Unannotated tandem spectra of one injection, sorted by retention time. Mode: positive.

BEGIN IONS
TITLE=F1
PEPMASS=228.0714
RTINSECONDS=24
70.0344 136
86.0317 52
87.0157 108
94.0020 97
96.0177 56
112.0143 201
114.0306 110
114.0666 48
121.9997 112
124.0152 999
138.0319 115
140.0122 188
142.0647 561
143.0678 62
END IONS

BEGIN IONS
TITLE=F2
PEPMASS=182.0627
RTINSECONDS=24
65.0080 86
91.0262 999
95.0115 246
95.0213 278
97.9404 143
105.0206 106
107.0232 243
109.0394 180
113.9396 102
118.0414 106
119.0242 898
123.0204 353
136.0531 748
150.0335 116
END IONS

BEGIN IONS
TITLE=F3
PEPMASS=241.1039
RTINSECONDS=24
84.0527 405
86.0317 946
109.0250 104
112.0112 102
124.0153 524
128.0836 274
128.9616 161
138.0320 456
144.0789 109
150.0350 149
152.0891 131
154.0291 276
168.0814 235
196.0798 999
END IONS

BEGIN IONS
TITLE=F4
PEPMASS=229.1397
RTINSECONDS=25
70.0343 189
87.0162 43
94.0016 50
96.0553 42
112.0145 150
114.0291 50
122.0002 49
124.0155 453
124.0518 57
125.0179 28
140.0120 132
142.0638 999
168.0454 28
229.1396 973
END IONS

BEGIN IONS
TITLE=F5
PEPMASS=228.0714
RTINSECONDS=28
70.0339 58
87.0151 156
94.0006 77
96.0176 121
96.0546 57
112.0148 268
122.0000 164
124.0150 999
125.0195 101
138.0328 51
140.0119 342
142.0639 128
154.0282 161
168.0454 109
END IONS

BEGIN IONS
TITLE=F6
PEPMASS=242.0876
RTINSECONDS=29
87.0154 132
94.0019 103
96.0189 59
109.0269 84
110.0352 72
112.0140 171
122.0000 82
124.0147 716
125.0201 58
138.0328 999
139.0365 41
140.0118 124
154.0287 41
240.0726 40
END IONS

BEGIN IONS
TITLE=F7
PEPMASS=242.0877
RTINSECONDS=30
87.0162 119
94.0014 72
96.0175 49
109.0277 203
110.0342 90
112.0145 200
122.0002 90
124.0152 964
125.0193 86
138.0331 999
139.0363 63
140.0114 107
196.0455 40
240.0730 65
END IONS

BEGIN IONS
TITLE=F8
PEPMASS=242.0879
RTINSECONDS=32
87.0143 125
94.0010 83
96.0173 64
108.0193 69
109.0274 75
110.0342 170
112.0135 175
124.0156 662
138.0327 999
139.0340 50
140.0130 114
164.0511 116
165.0432 47
240.0707 59
END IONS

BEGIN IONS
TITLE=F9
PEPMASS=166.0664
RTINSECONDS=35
77.0090 90
79.0250 58
84.9311 23
91.0268 101
93.0421 107
95.0219 45
103.0279 999
104.0316 59
105.0183 44
118.0406 31
120.0564 999
121.0597 67
END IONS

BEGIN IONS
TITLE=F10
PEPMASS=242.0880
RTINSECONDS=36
94.0008 164
96.0173 101
112.0141 224
121.9999 88
123.0032 43
124.0153 999
125.0181 71
138.0314 78
140.0117 174
140.0553 43
242.0881 60
END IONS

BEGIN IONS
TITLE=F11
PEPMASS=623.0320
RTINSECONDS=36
289.9319 74
331.9433 94
351.9512 69
353.9488 46
393.9639 182
413.9717 95
415.9685 112
455.9826 156
475.9930 177
477.9851 309
540.0041 820
541.0055 91
558.0146 284
623.0320 999
END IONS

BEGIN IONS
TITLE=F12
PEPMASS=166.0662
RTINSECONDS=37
77.0099 54
79.0216 29
84.9314 318
91.0252 94
93.0432 33
95.0187 35
102.0206 34
103.0282 837
104.0306 98
105.0174 59
118.0405 57
120.0563 999
121.0606 70
END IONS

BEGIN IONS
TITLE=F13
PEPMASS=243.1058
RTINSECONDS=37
93.9997 70
96.0155 84
97.0225 47
109.0059 52
112.0138 178
114.0272 47
121.9986 65
124.0147 999
125.0182 48
139.0183 81
140.0118 104
141.0100 54
187.0589 55
243.1072 836
END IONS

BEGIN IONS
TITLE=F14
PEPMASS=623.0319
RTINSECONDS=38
289.9336 61
331.9441 79
351.9514 73
393.9650 174
413.9706 135
415.9672 122
455.9835 165
457.9812 50
475.9903 175
477.9856 291
540.0037 831
541.0074 92
558.0153 275
623.0325 999
END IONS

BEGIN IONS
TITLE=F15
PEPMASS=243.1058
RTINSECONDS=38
94.0003 34
112.0135 46
121.9989 52
123.9847 27
124.0155 426
125.0168 44
140.0110 134
149.0042 32
156.9584 39
158.0259 28
176.9607 29
178.0646 29
187.0557 32
243.1056 999
END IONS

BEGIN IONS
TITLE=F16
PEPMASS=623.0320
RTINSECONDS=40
289.9306 48
331.9439 111
351.9512 78
393.9658 187
413.9712 109
415.9675 127
455.9824 166
457.9781 52
475.9902 186
477.9865 323
540.0043 880
541.0060 108
558.0148 294
623.0318 999
END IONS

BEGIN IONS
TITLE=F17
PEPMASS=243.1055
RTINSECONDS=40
86.0677 44
94.0016 40
112.0142 107
120.0497 51
122.0000 33
124.0162 368
125.0182 56
138.9838 34
139.0168 130
140.0127 60
148.9950 36
170.9791 33
241.1410 37
243.1052 999
END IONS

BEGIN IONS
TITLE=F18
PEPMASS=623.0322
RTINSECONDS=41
289.9324 62
331.9445 108
351.9500 70
393.9634 224
413.9723 129
415.9672 143
455.9829 163
457.9792 50
475.9890 206
477.9852 347
540.0035 842
541.0076 103
558.0146 300
623.0318 999
END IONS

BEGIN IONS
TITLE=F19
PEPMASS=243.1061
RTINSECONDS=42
96.0176 110
110.0349 30
112.0099 41
121.9997 55
124.0147 284
124.9992 43
139.0322 31
140.0109 46
148.9934 38
168.0482 141
178.0658 39
243.1057 999
END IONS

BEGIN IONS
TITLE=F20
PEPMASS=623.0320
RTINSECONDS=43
289.9310 45
331.9468 93
351.9522 66
393.9633 178
413.9711 140
415.9668 119
455.9824 164
457.9789 45
475.9911 182
477.9862 341
540.0035 843
541.0052 89
558.0138 261
623.0311 999
END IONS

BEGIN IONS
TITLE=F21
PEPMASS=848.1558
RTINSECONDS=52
225.0972 88
227.1107 999
228.1146 114
315.1361 44
644.0074 147
645.0129 61
END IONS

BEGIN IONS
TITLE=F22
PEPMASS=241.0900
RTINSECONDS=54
93.0407 45
112.9650 30
119.0641 40
124.0144 107
139.0288 27
142.0401 27
156.0316 34
193.0009 27
198.0248 27
211.0775 82
241.0899 999
END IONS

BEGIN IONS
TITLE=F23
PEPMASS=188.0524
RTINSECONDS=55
72.9071 41
84.9334 41
91.0265 127
115.0290 430
117.0335 123
118.0403 999
130.0429 47
142.0427 246
143.0505 703
144.0589 315
145.0612 90
146.0379 404
147.0399 43
170.0415 100
END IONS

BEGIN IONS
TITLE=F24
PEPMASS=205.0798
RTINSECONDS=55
115.0295 162
117.0354 84
118.0406 999
119.0431 70
130.0418 182
132.0571 214
142.0423 190
143.0508 361
144.0582 311
146.0381 850
147.0412 59
159.0704 121
170.0409 168
188.0538 131
END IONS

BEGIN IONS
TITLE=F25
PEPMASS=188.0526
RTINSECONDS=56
85.0376 44
91.0271 300
115.0297 328
116.0355 46
117.0356 146
118.0407 999
142.0424 179
143.0517 609
144.0237 59
144.0583 121
146.0389 273
155.0393 69
170.0381 63
END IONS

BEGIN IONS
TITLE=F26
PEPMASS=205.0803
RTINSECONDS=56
91.0271 86
115.0301 187
117.0332 187
118.0406 999
119.0446 109
130.0417 185
132.0574 336
142.0434 234
143.0520 493
144.0591 507
146.0385 925
159.0729 129
170.0403 148
188.0528 116
END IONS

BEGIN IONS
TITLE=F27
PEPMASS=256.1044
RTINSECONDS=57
84.9321 46
87.0173 104
109.0267 110
110.0366 72
123.0202 39
124.0161 40
136.9973 36
138.0328 999
139.0360 47
140.0123 45
154.0285 32
166.9843 54
182.0815 35
256.1075 40
END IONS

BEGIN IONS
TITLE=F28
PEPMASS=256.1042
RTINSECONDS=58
109.0250 108
110.0350 132
112.0132 65
133.0443 63
138.0323 999
140.0100 112
141.0015 93
143.9905 56
148.9708 74
151.0159 51
166.0558 53
166.9983 50
167.0542 84
END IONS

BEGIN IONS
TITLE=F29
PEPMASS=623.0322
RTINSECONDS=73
289.9333 49
331.9455 64
351.9519 71
393.9631 145
413.9686 100
415.9671 115
455.9841 172
457.9794 52
475.9907 143
477.9848 308
540.0045 841
541.0061 88
558.0151 254
623.0313 999
END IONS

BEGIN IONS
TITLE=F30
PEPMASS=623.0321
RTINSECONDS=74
289.9305 41
331.9449 92
351.9525 59
393.9638 153
413.9707 88
415.9660 105
455.9829 135
457.9776 42
475.9900 159
477.9856 288
540.0045 776
541.0051 89
558.0152 228
623.0316 999
END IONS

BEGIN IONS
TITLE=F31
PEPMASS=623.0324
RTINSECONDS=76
289.9304 60
331.9447 87
351.9528 68
393.9635 186
413.9725 111
415.9664 138
455.9838 149
457.9778 57
475.9912 171
477.9855 328
540.0037 848
541.0054 73
558.0165 242
623.0314 999
END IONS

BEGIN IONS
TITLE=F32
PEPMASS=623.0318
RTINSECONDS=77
289.9309 38
331.9435 87
351.9527 49
393.9637 166
413.9709 96
415.9652 105
455.9830 123
457.9787 44
475.9894 180
477.9847 282
540.0036 797
541.0056 79
558.0131 269
623.0308 999
END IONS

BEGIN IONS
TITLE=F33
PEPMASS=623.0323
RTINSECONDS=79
289.9313 55
331.9458 64
351.9516 75
393.9642 185
413.9720 113
415.9674 135
455.9825 155
457.9808 46
475.9899 196
477.9861 336
540.0046 839
541.0081 111
558.0142 274
623.0317 999
END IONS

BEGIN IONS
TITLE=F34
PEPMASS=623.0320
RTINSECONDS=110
289.9316 51
331.9458 95
351.9542 66
393.9652 182
413.9707 112
415.9675 123
455.9829 176
457.9809 54
475.9901 209
477.9865 338
540.0038 925
541.0086 104
558.0151 288
623.0318 999
END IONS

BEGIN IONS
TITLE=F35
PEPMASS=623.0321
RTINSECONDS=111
289.9319 66
331.9437 107
351.9525 77
393.9629 240
413.9716 135
415.9665 121
455.9830 206
457.9784 85
475.9899 180
477.9851 342
540.0045 868
541.0068 100
558.0145 303
623.0312 999
END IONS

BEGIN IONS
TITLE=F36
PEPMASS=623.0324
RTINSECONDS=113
289.9317 59
331.9452 90
351.9521 60
393.9636 187
413.9707 132
415.9667 147
455.9826 173
457.9788 55
475.9892 183
477.9852 359
540.0038 849
541.0074 107
558.0157 288
623.0314 999
END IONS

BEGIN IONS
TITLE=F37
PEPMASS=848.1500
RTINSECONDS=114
225.0924 48
226.0939 21
227.1105 999
228.1112 137
229.1246 194
644.0149 37
END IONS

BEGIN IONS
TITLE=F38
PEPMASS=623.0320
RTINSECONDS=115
289.9306 39
331.9440 94
351.9529 66
393.9648 152
413.9698 89
415.9679 115
455.9821 152
457.9793 44
475.9902 162
477.9849 306
540.0045 850
541.0056 84
558.0154 265
623.0315 999
END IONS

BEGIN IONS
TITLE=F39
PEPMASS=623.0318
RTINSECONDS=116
290.9165 49
331.9443 118
351.9530 76
353.9478 48
393.9644 182
413.9721 126
415.9681 113
455.9838 136
475.9899 203
477.9852 345
540.0040 903
541.0072 87
558.0140 275
623.0317 999
END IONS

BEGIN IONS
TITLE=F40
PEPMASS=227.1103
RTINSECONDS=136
130.9758 61
167.0421 165
185.0519 51
225.0940 999
227.1111 457
END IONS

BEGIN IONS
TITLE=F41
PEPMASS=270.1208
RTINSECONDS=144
103.0280 161
105.0428 115
124.0172 199
125.0334 62
136.0389 90
137.0360 58
138.0324 999
140.0109 204
148.9912 72
156.0429 150
200.9922 114
209.0601 85
209.0963 58
270.1193 216
END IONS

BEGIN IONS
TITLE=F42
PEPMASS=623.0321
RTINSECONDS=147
289.9312 65
331.9428 96
351.9509 74
393.9636 215
413.9694 128
415.9679 138
455.9829 192
457.9777 59
475.9898 200
477.9862 323
540.0042 920
541.0073 109
558.0158 289
623.0318 999
END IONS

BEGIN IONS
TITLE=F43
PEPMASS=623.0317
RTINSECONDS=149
291.9257 58
331.9457 128
351.9515 96
393.9647 226
413.9697 148
415.9653 141
455.9834 180
457.9776 74
475.9895 198
477.9857 354
540.0038 949
541.0065 96
558.0145 323
623.0319 999
END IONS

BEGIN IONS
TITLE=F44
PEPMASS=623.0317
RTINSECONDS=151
289.9323 59
331.9430 93
351.9518 59
393.9646 178
413.9713 122
415.9661 116
455.9840 169
457.9786 43
475.9877 184
477.9848 341
540.0043 911
541.0045 89
558.0150 278
623.0314 999
END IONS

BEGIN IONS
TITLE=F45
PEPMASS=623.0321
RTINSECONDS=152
289.9317 66
331.9445 100
351.9507 87
393.9645 178
413.9722 124
415.9658 130
455.9835 174
457.9820 50
475.9893 216
477.9861 338
540.0032 877
541.0056 104
558.0151 304
623.0317 999
END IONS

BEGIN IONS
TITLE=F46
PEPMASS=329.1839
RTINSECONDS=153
126.0302 23
129.0011 27
147.0108 20
195.0547 20
241.0927 42
273.1087 19
327.1164 24
327.1675 937
329.1835 999
END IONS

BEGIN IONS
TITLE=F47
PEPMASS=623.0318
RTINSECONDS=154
125.9676 48
289.9307 62
331.9460 114
351.9529 76
393.9644 195
413.9722 88
415.9664 109
455.9824 170
475.9915 183
477.9861 345
540.0043 913
541.0070 109
558.0150 297
623.0324 999
END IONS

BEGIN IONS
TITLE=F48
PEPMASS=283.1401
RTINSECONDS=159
93.0419 66
97.0395 69
98.9486 76
107.0593 166
119.0598 75
123.0201 89
131.0657 155
133.0801 93
143.0595 119
161.1121 75
163.0542 83
174.0831 75
281.1209 210
283.1404 999
END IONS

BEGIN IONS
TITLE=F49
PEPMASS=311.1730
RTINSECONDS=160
105.0429 90
133.0781 60
145.0803 54
147.0963 53
156.0475 59
158.0230 62
173.1139 60
198.0712 180
199.0765 71
209.0591 68
293.1292 72
309.1195 104
309.1566 619
311.1712 999
END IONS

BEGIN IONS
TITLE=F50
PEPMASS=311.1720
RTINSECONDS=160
87.0165 48
95.0174 34
98.9481 37
133.0408 47
135.0211 45
164.9996 31
173.0796 37
183.0483 35
184.0547 77
198.0748 180
219.0041 45
226.0717 122
309.1560 190
311.1732 999
END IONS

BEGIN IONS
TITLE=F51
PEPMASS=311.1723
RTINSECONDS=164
93.0455 33
112.0158 53
122.0012 31
137.0018 37
159.1010 43
170.0418 39
183.0491 30
198.0748 47
234.0673 33
247.0779 49
309.0780 57
309.1201 42
309.1575 248
311.1730 999
END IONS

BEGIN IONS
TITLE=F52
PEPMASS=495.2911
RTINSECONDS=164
97.0373 227
173.0766 324
187.0936 410
191.0886 316
215.1267 360
233.1378 205
267.1615 419
285.1740 272
303.1844 999
304.1886 255
327.1843 422
345.1968 488
363.2087 560
441.2562 231
END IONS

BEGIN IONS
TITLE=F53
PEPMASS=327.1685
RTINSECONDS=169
309.1565 24
325.1520 999
327.1680 678
END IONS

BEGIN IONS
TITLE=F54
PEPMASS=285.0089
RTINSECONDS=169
65.0070 37
80.0198 23
92.0221 730
93.0253 37
108.0189 999
109.0227 58
110.0346 48
120.0326 28
129.9925 98
138.0313 70
145.0816 23
155.9901 849
156.9955 32
157.9859 33
END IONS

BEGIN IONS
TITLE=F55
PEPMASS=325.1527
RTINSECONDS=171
110.9497 23
152.0095 22
179.0874 22
199.0894 23
201.0305 26
207.0823 31
215.1285 25
252.0998 29
277.1362 25
295.1364 24
307.1403 62
309.1585 31
323.1367 49
325.1522 999
END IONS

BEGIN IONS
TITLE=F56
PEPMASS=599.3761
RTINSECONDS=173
283.1413 30
301.1684 52
309.1568 184
310.1580 29
311.1727 999
312.1767 206
313.1839 54
327.1696 48
563.2501 24
581.2646 41
END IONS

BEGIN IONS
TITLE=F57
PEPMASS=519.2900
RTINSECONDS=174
173.0477 25
249.0235 21
251.1091 77
259.1089 19
269.1615 20
285.1119 19
293.1264 22
293.1673 77
295.1760 125
299.1555 23
309.1577 23
361.1473 19
517.2811 92
519.2897 999
END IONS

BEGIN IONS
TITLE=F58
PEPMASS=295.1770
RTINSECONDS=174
109.0393 61
135.0442 182
136.0516 55
143.0661 81
145.0242 51
145.0781 101
171.0968 61
173.0805 56
219.0811 73
230.1390 83
248.1462 99
293.1227 79
293.1596 380
295.1772 999
END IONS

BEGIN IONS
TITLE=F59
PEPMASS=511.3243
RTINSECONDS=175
127.0519 277
155.0859 326
173.0773 269
177.1077 541
187.0922 231
195.1201 539
249.1339 315
279.1465 804
311.1898 379
357.1990 270
371.2143 477
439.2799 511
457.2886 999
458.2924 372
END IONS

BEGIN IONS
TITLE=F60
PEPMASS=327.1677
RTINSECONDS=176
131.0648 20
143.0627 20
147.0944 21
159.0592 24
173.0774 47
187.0932 28
209.0527 17
215.0441 20
239.0776 31
255.1073 30
303.1845 19
307.1435 29
325.1513 459
327.1680 999
END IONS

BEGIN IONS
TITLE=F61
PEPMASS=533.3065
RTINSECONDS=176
191.0860 73
263.1092 63
265.1317 295
293.1638 98
295.1800 127
311.1699 59
327.1675 58
447.1620 104
465.1794 135
483.1870 249
515.3123 63
531.2235 67
531.2901 525
533.3058 999
END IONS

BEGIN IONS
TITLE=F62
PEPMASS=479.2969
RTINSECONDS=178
123.0565 200
145.0795 242
173.0776 424
187.0922 388
191.0889 254
215.1270 444
233.1391 226
267.1615 332
285.1734 426
303.1840 999
304.1893 278
327.1861 365
345.1957 462
363.2072 331
END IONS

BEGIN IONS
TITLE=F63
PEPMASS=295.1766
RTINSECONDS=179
105.0437 62
106.0447 66
119.0626 50
133.0797 52
135.0923 61
136.0362 95
137.0216 67
151.0515 66
159.0589 65
176.0996 50
188.0276 61
205.1068 53
293.1610 386
295.1775 999
END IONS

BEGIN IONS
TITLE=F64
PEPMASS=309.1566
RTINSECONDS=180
91.0280 33
119.0620 45
138.0401 24
164.0206 30
179.0491 32
181.0686 39
221.0966 32
239.1108 916
240.1152 54
241.1210 26
247.0743 23
269.0535 23
307.1394 32
309.1563 999
END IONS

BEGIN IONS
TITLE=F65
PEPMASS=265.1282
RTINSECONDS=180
79.0273 42
98.9477 45
105.0457 47
119.0619 44
120.0602 46
129.0434 86
135.0580 50
142.0546 45
159.0992 91
161.0701 52
201.0339 46
218.1354 56
263.1133 61
265.1282 999
END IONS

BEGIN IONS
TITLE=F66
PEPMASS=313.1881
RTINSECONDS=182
95.0213 6
121.0428 5
161.0724 6
171.1011 6
197.0656 5
209.0306 6
219.0763 5
311.1358 6
311.1733 151
313.1881 999
END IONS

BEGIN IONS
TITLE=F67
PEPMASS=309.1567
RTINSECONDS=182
98.9483 77
105.0421 101
109.0730 86
121.0732 66
138.0304 123
145.0799 95
146.0455 86
156.0555 71
202.0760 88
239.1105 300
249.0984 68
293.1627 72
307.1380 256
309.1555 999
END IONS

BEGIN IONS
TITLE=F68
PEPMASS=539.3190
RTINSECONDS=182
123.0559 149
163.0904 164
249.1341 46
265.1282 999
266.1324 240
267.1440 79
293.1629 45
295.1427 109
295.1754 134
297.1908 94
313.1879 66
371.2158 100
425.2612 126
443.2744 131
END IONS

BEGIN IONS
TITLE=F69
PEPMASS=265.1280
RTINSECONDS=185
91.0263 93
105.0443 175
107.0613 91
119.0606 77
128.9635 87
130.0546 75
142.0542 67
143.0644 167
157.0793 121
158.0865 67
171.0586 98
171.0980 106
239.0800 82
265.1282 999
END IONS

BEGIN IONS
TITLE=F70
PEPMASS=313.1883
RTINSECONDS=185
79.0267 26
143.0635 15
226.0978 16
227.0458 18
245.0526 21
263.0625 15
293.1617 21
311.1350 20
311.1728 719
313.1878 999
END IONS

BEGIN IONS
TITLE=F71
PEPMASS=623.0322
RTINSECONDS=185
289.9310 41
331.9441 95
351.9504 46
393.9643 173
413.9717 103
415.9664 110
455.9839 133
457.9781 43
475.9892 157
477.9853 285
540.0038 790
541.0053 95
558.0143 263
623.0316 999
END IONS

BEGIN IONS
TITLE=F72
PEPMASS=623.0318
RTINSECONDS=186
289.9312 65
331.9442 98
351.9521 60
393.9626 201
413.9715 100
415.9666 118
455.9825 140
457.9818 42
475.9904 175
477.9859 310
540.0039 844
541.0079 98
558.0151 257
623.0314 999
END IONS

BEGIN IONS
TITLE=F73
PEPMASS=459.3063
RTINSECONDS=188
111.0539 253
123.0562 281
173.0755 247
173.1125 974
231.1217 282
301.1679 804
302.1741 309
311.1898 830
329.2014 999
347.2129 380
359.2139 376
371.2143 289
441.2951 266
459.3057 398
END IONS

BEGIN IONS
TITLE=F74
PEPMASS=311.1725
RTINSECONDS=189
105.0433 21
121.0785 23
131.0634 29
133.0801 26
135.0577 20
147.0568 19
171.0969 27
175.1285 19
189.0712 18
225.0986 41
239.1124 58
253.1260 31
309.1559 310
311.1731 999
END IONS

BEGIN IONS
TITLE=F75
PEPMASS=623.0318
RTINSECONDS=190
289.9319 51
331.9449 101
351.9521 77
393.9645 185
413.9709 124
415.9657 129
455.9825 149
457.9814 52
475.9898 166
477.9862 319
540.0042 850
541.0072 100
558.0157 287
623.0316 999
END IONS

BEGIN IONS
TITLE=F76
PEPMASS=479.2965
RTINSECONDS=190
93.0420 165
123.0560 474
141.0684 223
145.0797 232
159.0937 180
163.0918 999
173.0782 158
173.1138 155
295.1924 162
301.1711 258
311.1898 214
329.2003 208
443.2753 776
477.1816 600
END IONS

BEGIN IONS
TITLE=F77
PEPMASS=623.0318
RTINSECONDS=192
289.9330 52
295.1759 50
331.9448 84
393.9641 182
413.9713 110
415.9675 116
455.9831 149
457.9759 50
475.9892 175
477.9856 323
540.0027 892
541.0053 96
558.0150 286
623.0316 999
END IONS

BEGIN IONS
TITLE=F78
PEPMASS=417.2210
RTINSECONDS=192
131.0620 239
159.0951 407
169.0815 322
171.0602 234
173.0767 620
187.0935 999
188.0971 224
227.1264 247
265.1461 236
283.1584 268
357.1513 265
363.1859 300
381.1997 339
399.2118 296
END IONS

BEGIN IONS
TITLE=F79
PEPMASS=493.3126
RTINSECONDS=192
145.0789 163
159.0965 94
173.0758 182
187.0923 123
191.0876 131
213.1109 106
225.1119 145
267.1581 116
295.1769 999
296.1787 135
311.1526 106
311.1920 149
329.2006 138
357.1963 104
END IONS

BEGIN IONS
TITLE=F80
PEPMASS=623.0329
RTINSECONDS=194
289.9308 52
331.9450 89
351.9524 58
393.9630 147
413.9710 102
415.9657 112
455.9826 144
457.9780 52
475.9893 158
477.9850 308
540.0040 803
541.0044 84
558.0146 275
623.0309 999
END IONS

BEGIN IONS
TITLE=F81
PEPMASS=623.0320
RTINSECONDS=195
289.9312 54
331.9458 86
351.9505 55
393.9652 187
413.9725 135
415.9672 117
455.9846 143
457.9804 64
475.9904 174
477.9862 330
540.0042 813
541.0072 109
558.0167 282
623.0314 999
END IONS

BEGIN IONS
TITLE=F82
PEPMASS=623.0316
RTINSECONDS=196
289.9316 54
331.9442 78
351.9530 58
393.9641 164
413.9709 91
415.9655 91
455.9839 163
457.9776 47
475.9891 177
477.9848 317
540.0042 788
541.0060 88
558.0154 258
623.0313 999
END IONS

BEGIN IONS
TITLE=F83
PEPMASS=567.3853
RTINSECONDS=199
161.0388 39
181.0312 71
184.0555 117
293.1084 37
293.1616 329
294.1698 79
295.1767 999
296.1818 128
326.0891 38
382.2385 43
441.2578 35
447.1815 37
531.3082 37
565.2675 79
END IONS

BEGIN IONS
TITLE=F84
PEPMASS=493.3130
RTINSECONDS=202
149.0728 479
159.0950 567
165.1068 583
173.0760 536
191.0886 675
195.0977 479
203.1269 470
215.1270 646
283.1537 999
341.1916 917
359.2117 473
457.2897 498
491.2602 716
491.2980 473
END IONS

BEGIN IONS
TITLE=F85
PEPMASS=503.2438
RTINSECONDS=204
173.0765 75
177.0737 92
191.0908 96
197.0798 82
241.1088 99
267.1267 78
285.0984 81
341.1662 112
353.1839 216
355.1985 261
482.3169 80
500.3318 273
501.3108 162
503.2467 999
END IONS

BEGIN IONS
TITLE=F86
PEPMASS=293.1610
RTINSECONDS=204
95.0580 26
223.1152 999
224.1176 105
291.1476 28
293.1591 225
END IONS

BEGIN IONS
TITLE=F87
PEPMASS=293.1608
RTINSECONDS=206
101.0346 28
109.0739 21
145.0798 21
223.1146 999
224.1198 61
291.1456 41
293.1621 286
END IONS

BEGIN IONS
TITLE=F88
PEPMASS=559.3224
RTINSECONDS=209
283.1171 18
285.0996 16
349.1603 15
499.2260 15
499.2985 197
500.3021 77
515.2938 25
517.3203 20
541.3356 15
556.3191 40
556.3640 15
557.2708 35
557.3253 40
559.3200 999
END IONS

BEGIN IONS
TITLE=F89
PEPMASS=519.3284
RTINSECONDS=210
123.0925 300
197.1154 265
299.1526 325
301.1687 999
302.1735 338
329.2012 188
353.2028 720
354.2063 331
423.2822 782
424.2878 315
441.2917 317
442.2982 215
517.2731 236
517.3093 470
END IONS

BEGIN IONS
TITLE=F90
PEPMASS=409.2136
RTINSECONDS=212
93.0414 65
123.0920 93
161.0746 70
171.0932 68
173.0228 73
211.1369 69
219.0994 68
248.1431 70
277.1684 91
347.1772 71
389.1837 71
407.1980 166
407.2388 138
409.2116 999
END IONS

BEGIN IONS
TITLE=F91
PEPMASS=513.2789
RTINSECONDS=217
95.0589 31
147.0911 38
161.0755 31
265.1362 32
283.1463 39
357.1913 42
359.1645 48
413.1367 33
495.2719 80
496.2657 43
497.2924 39
499.3004 42
511.2631 338
513.2782 999
END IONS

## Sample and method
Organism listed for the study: Several mushrooms species
Acquired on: impact HD
This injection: extract: methanol; material: mushroom fruiting body tissue; setting: wild collected, mushroom festival, rural
Study: Mount Pisgah Mushrooms 2019 Samples
